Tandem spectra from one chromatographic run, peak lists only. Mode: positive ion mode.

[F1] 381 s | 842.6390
784.5851 100
842.6318 26
184.0726 14

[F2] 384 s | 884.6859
785.5889 100
784.5867 77
184.0738 21
884.6848 15
824.5322 2
797.5912 2
797.6271 2
840.5529 1
185.0770 1
529.3533 1
765.4633 1

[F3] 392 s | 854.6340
796.5837 100
854.6306 42
184.0728 20
767.5805 11
767.5380 2
626.5328 2
309.2850 2
772.5740 1
766.5913 1
526.3375 1

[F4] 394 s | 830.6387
772.5848 100
184.0735 18
771.4849 14
647.5000 11
743.5778 4
647.4473 3
219.1742 2
743.5454 2
813.5865 1
757.4858 1
483.3707 1

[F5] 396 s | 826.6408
768.5902 100
826.6325 79
184.0745 27
808.6729 6
766.6056 6
725.5134 5
808.5726 4
264.2746 3

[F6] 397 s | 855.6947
768.5878 100
184.0713 22
500.2831 15
797.6182 11
797.5923 8
772.5799 8
796.6021 6
760.5909 3

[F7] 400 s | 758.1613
184.0732 100
739.6132 4
755.1785 3
125.0013 3
185.0804 2
86.0987 2
756.1212 1

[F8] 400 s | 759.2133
184.0734 100
185.0757 11
86.0967 3
125.0005 3
740.6365 2
186.0811 2
757.1365 1

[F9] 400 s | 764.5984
764.5950 100
579.5348 25
184.0719 12
186.0781 5
185.0763 4
187.0813 1
623.4979 1
623.5233 1

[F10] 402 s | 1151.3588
782.5656 100
760.5747 88
1151.3698 45
761.5919 25
599.4780 6
599.5070 5
723.4980 5
783.5956 4
779.5985 4
184.0715 4
783.5562 1
762.5853 1

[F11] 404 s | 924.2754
924.2802 100
371.1046 66
355.0712 63
429.0893 48
889.2416 26
445.1259 23
281.0522 18
267.0015 13
873.1882 12
341.0309 10
836.6139 10
503.1244 9
519.1231 7
341.0137 7
445.1122 5
889.1982 5
873.1757 5
503.0994 4
297.0754 4
341.0059 4
223.0524 4
837.6128 3

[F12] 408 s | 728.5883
587.5387 100
710.5932 21
338.2794 21
337.2723 18
339.2816 18
391.2765 17
390.2778 10
548.5458 10
530.5245 10
392.2943 8
566.5571 5
236.2364 5
364.2489 4
392.2802 4
307.2852 3
306.2778 3
461.2963 2
726.2297 2
364.2961 2
337.2959 2
462.2957 2
264.2762 1

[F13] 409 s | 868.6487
810.6022 100
184.0741 13
868.6531 11
808.5792 2
808.5422 1

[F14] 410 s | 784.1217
184.0729 100
185.0753 7
780.5623 5
765.6245 4
781.1381 3
86.0988 3
758.5819 3
166.0644 1

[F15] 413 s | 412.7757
319.1976 100
319.2260 10
323.2114 3
163.0195 3
86.0997 2
100.1110 2
323.2361 1
323.2538 1

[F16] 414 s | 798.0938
184.0739 100
786.6032 60
787.6052 43
798.0915 15
185.0781 13
625.5197 7
749.5005 7
750.5129 7
626.5167 5
608.5689 5
124.9996 3
502.3341 2
603.5261 2
749.5342 2

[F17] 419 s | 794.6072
794.5983 100
653.5510 48
184.0740 14

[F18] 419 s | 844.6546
786.6027 100
184.0734 18
604.5440 3
603.5519 1
827.4851 1
761.5978 1

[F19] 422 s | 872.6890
814.6210 100
184.0735 16
813.6201 12
834.6031 4
185.0756 2

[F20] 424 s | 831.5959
831.5887 100
773.6027 32
184.0737 25
648.5717 14
279.0867 12
732.5606 11
773.6437 10
772.5235 10
744.5797 8
813.6776 6
528.3428 5
603.5360 5
772.5593 4
629.5577 3
604.5472 3
528.2599 3
506.3797 3
280.1049 2
772.5927 2
744.6086 2
185.0745 2
506.3599 2

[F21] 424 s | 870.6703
812.6177 100
870.6632 24
184.0736 11

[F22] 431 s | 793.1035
793.0953 100
184.0741 73
185.0767 35
186.0779 18
733.5087 15
733.5856 11
785.5840 11
734.5894 9
579.5616 8
492.3327 7
609.6161 7
187.0849 5
785.6632 4
124.9971 4
651.5152 4
146.9815 4

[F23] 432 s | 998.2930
998.2872 100
355.0699 20
371.1004 18
429.0871 14
445.1230 10
341.0200 9
281.0508 9
503.1082 7
963.2488 7
963.2787 2
221.0811 1
223.0649 1
267.0041 1
266.9930 1
326.9577 1
207.0362 1
445.0966 1
297.0799 1
995.0890 1
519.1392 1
741.2049 1
324.9742 1

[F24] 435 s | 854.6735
796.6226 100
854.6737 24
184.0755 17
219.1755 10
784.5212 5
794.6266 5
753.5688 3
612.5645 2
794.5866 2
361.2630 2
794.4734 2
825.0970 2
794.5053 2
752.5425 2
219.1924 1
811.6653 1
492.3825 1

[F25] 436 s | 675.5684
675.5653 100
184.0742 16
59.0635 14

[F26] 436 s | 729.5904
338.2787 100
337.2747 99
393.2955 57
588.5441 54
392.2949 42
461.2869 8
307.2963 7
711.5547 6
339.2899 5
308.3042 5
460.2818 4
340.2946 4
570.5342 4
295.3199 4
587.5438 3
467.3292 3
294.3188 3
391.2840 2
727.2299 2
466.3354 2
587.5251 2

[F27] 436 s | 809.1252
749.5518 100
625.5731 85
184.0734 34
721.5622 21
624.5737 15
580.5417 14
748.5573 11
774.5673 8
750.5825 8
184.0874 8
807.5796 6
585.5908 5
788.5826 3
748.5924 3
625.5076 2

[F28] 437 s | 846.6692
788.6183 100
184.0741 19

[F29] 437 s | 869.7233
811.6674 100
184.0738 17
869.7271 10
810.5615 2
786.6039 2
782.5745 1

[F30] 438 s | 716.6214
716.6175 100
100.1130 25
339.2918 9
378.2763 5
83.0872 2
413.7980 2
609.2528 2
356.9691 2
575.5171 1
575.5342 1
327.2898 1
414.2886 1
575.4919 1
507.3625 1
601.5399 1
656.4667 1
321.2178 1
656.4442 1
385.0026 1
507.3755 1
55.0588 1
447.2931 1

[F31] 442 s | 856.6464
856.6450 100
798.6401 24
184.0738 11
796.6241 2
797.5497 1
739.6306 1
796.6501 1
761.5071 1
673.5017 1

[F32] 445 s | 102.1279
102.1298 100
60.0475 58
60.0849 13
58.0684 8
74.0993 6
72.0804 1

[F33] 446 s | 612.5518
369.3564 100
355.0719 70
357.0668 64
577.5089 55
281.0597 43
356.0628 42
612.5436 42
356.0789 36
283.0480 36
267.9983 32
223.0845 31
357.0822 28
341.2938 28
221.0843 24
417.0214 22
414.2676 17
403.0086 17
269.0000 16
579.1188 15
313.2702 15
282.0561 14
147.0672 13

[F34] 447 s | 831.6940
831.6904 100
773.6540 31
184.0734 22
813.6839 1
185.0783 1
465.3490 1

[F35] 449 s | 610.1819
610.1862 100
355.0712 52
267.0002 12
281.0527 11
221.0840 11
400.9866 6
575.5035 4
415.0380 4
147.0660 3
311.2590 3
489.0536 3
326.9677 2
577.1265 2
339.2896 2
371.1008 2
73.0480 1
593.5118 1
207.0325 1
593.1586 1

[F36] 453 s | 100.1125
55.0578 100
100.1145 74
83.0880 70
53.0414 4
79.0546 2

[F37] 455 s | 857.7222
799.6659 100
184.0726 23
758.5574 7
797.6583 3
798.5018 3
774.6373 2
801.6238 2
738.5851 1
125.0000 1
840.6274 1
825.6682 1
781.6474 1
754.5796 1

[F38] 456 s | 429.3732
429.3784 100
165.0932 19
205.1242 13
233.1591 9
165.0854 8
163.1113 4
107.0822 2
102.1297 2

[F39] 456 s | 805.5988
805.5947 100
386.2799 19
143.1554 11
385.2720 11
184.0728 8
664.5712 7
420.3284 3
420.3442 3
747.6119 3
421.3204 2
746.6262 2
664.5553 2
420.3067 1
746.4546 1

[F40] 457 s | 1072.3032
1072.3108 100
355.0708 22
371.1003 16
445.1210 13
429.0864 13
1037.2682 13
503.1039 9
341.0143 5
281.0520 5
519.1368 3
577.1154 3
267.0046 2
326.9648 1
593.1423 1
815.1910 1
415.0668 1

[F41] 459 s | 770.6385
752.6393 100
184.0738 51
629.5566 41
236.2386 24
590.5863 23
572.5906 20
250.2453 13
590.6141 9
572.5510 9
735.6128 3
590.5627 3

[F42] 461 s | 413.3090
404.3069 100
413.3129 66
162.9444 41
171.0035 16
100.1131 8

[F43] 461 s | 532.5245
515.4177 100
532.5245 100
151.0972 57
515.3563 42
143.0156 33
329.2079 17
515.4493 13
329.2255 10
133.0859 9
161.0314 7
89.0620 7
333.2943 7
55.0215 6
115.0200 5
89.0656 2
89.0084 1

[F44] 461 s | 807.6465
807.6347 100
184.0764 24
666.5945 18
604.6002 11
587.6020 7
748.6019 7
748.5649 6
666.5760 6
778.1146 5
624.6073 4
185.0811 4
749.6215 4
385.2806 3
605.6004 2
390.3044 2
586.6023 2
805.0623 1

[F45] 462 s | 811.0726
751.5827 100
627.5879 71
184.0751 17
626.5738 10
808.0685 6
750.5790 5
626.6000 3

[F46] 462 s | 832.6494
832.6609 100
774.6365 48
184.0742 15
773.5012 14
803.1304 9
612.6119 7
670.6467 7
652.6085 6
185.0717 4
774.5878 4
649.5251 3
387.2709 3
670.6160 3
630.6155 2
691.6021 2
635.5225 2
489.2512 1
773.5324 1
691.6299 1
448.3674 1

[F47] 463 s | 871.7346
813.6866 100
184.0738 17
871.7423 14
812.5636 2
811.6693 2

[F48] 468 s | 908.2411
908.2383 100
371.1014 23
355.0704 22
850.6682 16
445.1207 13
429.0898 11
341.0190 8
281.0522 6
266.9998 3
297.0836 2
519.1350 2
223.0630 2
849.6669 1
447.1019 1
503.1057 1
415.0293 1
207.0315 1
184.0745 1
521.1118 1

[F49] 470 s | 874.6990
184.0734 100
816.6558 68
871.8467 4
815.5826 4
526.3318 4
844.6502 4

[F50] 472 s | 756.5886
756.5847 100
337.2739 23
420.3240 18
184.0719 9
615.5837 6
615.5528 3
322.3433 3
370.3549 2
738.5920 2
494.3587 2
460.2791 1
263.2390 1
392.2945 1
365.2935 1
365.3232 1
135.1198 1
369.3578 1

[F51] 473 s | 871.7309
813.6841 100
871.7238 21
184.0735 19
788.6248 3
811.6467 3
795.6877 1
784.6071 1
824.6719 1
812.5801 1
811.5940 1

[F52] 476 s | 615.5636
580.5240 100
615.5593 23
315.2832 13
341.2947 12
314.2782 11
598.5327 8
340.2913 8
316.2810 7
342.2966 6
579.5271 6
339.2899 6
578.5190 5
313.2688 5
100.1126 3
342.3132 2
340.2780 1
266.2496 1
340.3036 1
580.3923 1
296.0387 1
57.0721 1

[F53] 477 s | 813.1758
184.0733 100
802.6866 88
813.1660 81
801.6865 78
794.6738 49
764.5865 34
640.6056 25
765.5886 17
641.5969 15
801.7236 15
632.6276 13
632.6120 7
795.6832 6
264.2702 5
125.0002 5
614.6130 5
632.6569 4
629.6021 4
263.2609 4
630.6255 4
86.0983 3
753.5942 3

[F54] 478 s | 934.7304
876.6835 100
934.7213 31
184.0746 9
874.6041 2
849.6716 1
852.6446 1
693.3392 1

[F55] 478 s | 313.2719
313.2737 100
149.0226 72
91.0556 52
205.0838 25
121.0245 5
257.2555 4
239.0623 4
165.1293 3
89.0636 3
85.1020 3
57.0775 3
127.0898 2
57.0711 2
185.0925 2
71.0839 1
101.1083 1
59.0629 1
194.9628 1

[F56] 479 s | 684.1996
684.2018 100
429.0882 33
341.0185 26
355.0703 16
221.0837 6
281.0508 5
400.9855 4
207.0309 4
266.9982 4
324.9884 2
295.1035 2
489.0607 2
147.0655 1
73.0489 1
475.0127 1
415.0404 1
371.1036 1
445.1252 1
427.7158 1
223.0608 1
474.9913 1

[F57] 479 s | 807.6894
807.6924 100
748.6157 18
184.0725 9
624.6258 6
748.5583 4
790.5024 3
359.2601 3
748.4857 3
801.6978 3
600.6122 3
747.4907 3
748.5239 2
420.3251 2
730.4841 2
666.5896 2
624.5697 1
387.2846 1
360.2613 1
749.6268 1
388.2933 1
624.4764 1
624.5040 1

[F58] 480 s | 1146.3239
1146.3192 100
355.0692 15
371.1013 12
1111.2996 11
429.0887 10
445.1182 9
503.1012 5
281.0507 4
1111.2448 2
341.0231 2
221.0846 2
519.1266 2
741.1840 1
503.1223 1
266.9942 1
415.0381 1
667.1679 1
207.0356 1
223.0628 1
577.1095 1
445.1542 1
873.2097 1

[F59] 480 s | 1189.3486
1189.3606 100
873.6706 4
59.0617 2
823.6704 2
59.0653 1

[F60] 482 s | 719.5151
719.5151 100
602.5850 51
659.4896 40
321.2093 29
620.5966 24
262.2562 11
319.1988 5
377.2373 5
250.2581 3
584.5916 3
584.5662 2
572.5771 1
59.0693 1
603.4645 1
599.4424 1
264.2781 1
184.0710 1
369.3531 1
280.2655 1
264.2609 1

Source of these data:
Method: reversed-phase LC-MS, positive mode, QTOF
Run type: pooled QC
Data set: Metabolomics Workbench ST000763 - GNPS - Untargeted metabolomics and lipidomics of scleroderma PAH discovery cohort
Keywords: Metabolomics Workbench, ST000763, MS analysis
